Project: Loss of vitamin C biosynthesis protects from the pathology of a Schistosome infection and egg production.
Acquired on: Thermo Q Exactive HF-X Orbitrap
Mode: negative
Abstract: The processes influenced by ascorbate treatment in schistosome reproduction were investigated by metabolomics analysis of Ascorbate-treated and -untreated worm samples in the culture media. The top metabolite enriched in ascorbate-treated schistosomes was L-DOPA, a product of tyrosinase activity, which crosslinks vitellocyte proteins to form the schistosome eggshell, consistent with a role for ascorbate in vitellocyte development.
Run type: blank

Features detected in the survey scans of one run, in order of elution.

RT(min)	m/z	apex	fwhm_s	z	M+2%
2.75	134.036	3.6e5	5	-	-
2.75	256.086	2.9e5	8	-	-
2.75	165.056	2.8e5	7	-	-
2.75	300.492	1.5e5	49	-	-
2.77	206.082	1.2e6	7	-	-
2.77	362.101	7.8e5	7	-	-
2.77	217.048	7.6e5	28	-	-
2.77	132.868	7.0e5	9	-	-
2.77	96.977	5.3e5	5	-	-
2.77	125.036	5.2e5	6	-	-
2.77	192.067	4.0e5	7	-	-
2.77	231.033	3.3e5	8	-	-
2.77	164.072	2.6e5	7	-	-
2.77	136.863	1.5e5	10	-	-
2.79	95.980	1.0e6	41	-	-
2.79	99.009	5.1e5	51	-	-
2.79	122.023	3.3e5	26	-	-
2.79	173.045	3.2e5	46	-	-
2.79	169.098	3.2e5	30	-	-
2.79	167.020	3.1e5	45	-	-
2.79	166.051	2.3e5	27	-	-
2.79	217.119	2.2e5	20	-	-
2.79	364.098	2.1e5	7	-	-
2.79	163.062	2.0e5	22	-	-
2.79	288.086	1.9e5	6	-	-
2.79	87.020	1.8e5	5	-	-
2.79	459.250	1.3e5	7	-	-
2.79	161.082	1.1e5	14	-	-
2.79	105.000	9.3e4	6	-	-
2.79	165.059	8.0e4	5	-	-
2.81	117.056	5.5e5	47	-	-
2.81	147.066	4.3e5	45	-	-
2.81	299.027	3.2e5	22	-	-
2.81	102.064	2.0e5	22	-	-
2.81	254.907	1.5e5	13	-	-
2.81	142.996	1.2e5	41	-	-
2.81	132.049	1.1e5	7	-	-
2.81	154.015	1.1e5	31	-	-
2.81	161.046	1.0e5	22	-	-
2.81	144.975	9.5e4	25	-	-
2.83	139.938	3.9e5	17	-	-
2.83	96.970	3.8e5	46	-	-
2.83	167.837	2.5e5	3	-	-
2.83	153.067	1.3e5	10	-	-
2.83	139.979	1.2e5	9	-	-
2.83	180.989	8.3e4	13	-	-
2.84	217.003	1.5e5	44	-	-
2.84	175.038	1.1e5	24	-	-
2.84	199.072	1.1e5	39	-	-
2.84	155.021	1.0e5	10	-	-
2.84	124.040	1.0e5	25	-	-
2.84	80.012	7.8e4	7	-	-
2.84	166.094	6.8e4	36	-	-
2.86	96.977	6.3e5	8	-	-
2.86	134.973	5.4e5	44	-	-
2.86	184.938	1.2e5	32	-	-
2.86	98.967	9.0e4	33	-	-
2.86	204.904	7.6e4	21	-	-
2.86	248.086	7.1e4	11	-	-
2.88	249.136	4.1e5	14	-	-
2.88	167.058	3.1e5	22	-	-
2.88	156.955	2.3e5	18	-	-
2.88	100.986	1.6e5	30	-	-
2.88	164.978	1.0e5	31	-	-
2.88	140.035	9.3e4	23	-	-
2.88	330.902	7.9e4	10	-	-
2.90	157.989	2.4e5	25	-	-
2.90	227.104	1.5e5	25	-	-
2.90	250.037	8.9e4	10	-	-
2.90	310.878	6.9e4	17	-	-
2.90	80.965	6.6e4	8	-	-
2.92	210.061	1.4e5	13	-	-
2.92	228.932	1.2e5	43	-	-
2.92	158.082	1.1e5	32	-	-
2.92	352.884	8.7e4	24	-	-
2.92	244.986	7.3e4	22	-	-
2.92	126.031	7.0e4	6	-	-
2.92	270.881	6.7e4	6	-	-
2.94	178.051	2.9e5	49	-	-
2.94	218.986	1.3e5	16	-	-
2.94	262.955	1.1e5	17	-	-
2.94	146.025	1.1e5	26	-	-
2.94	99.020	1.0e5	36	-	-
2.94	238.901	9.6e4	20	-	-
2.94	207.051	9.0e4	10	-	-
2.94	254.875	6.2e4	11	-	-
2.96	96.977	6.1e5	31	-	-
2.96	215.982	5.9e5	21	-	-
2.96	206.047	1.4e5	16	-	-
2.96	154.966	1.4e5	33	-	-
2.96	241.120	1.2e5	26	-	-
2.96	286.917	1.0e5	23	-	-
2.96	166.015	9.5e4	16	-	-
2.96	169.993	9.3e4	15	-	-
2.96	218.052	7.8e4	8	-	-
2.96	234.922	7.6e4	10	-	-
2.96	76.958	6.3e4	11	-	-
2.96	155.006	5.9e4	8	-	-
2.98	288.058	1.2e5	31	-	-
2.98	135.049	1.1e5	11	-	-
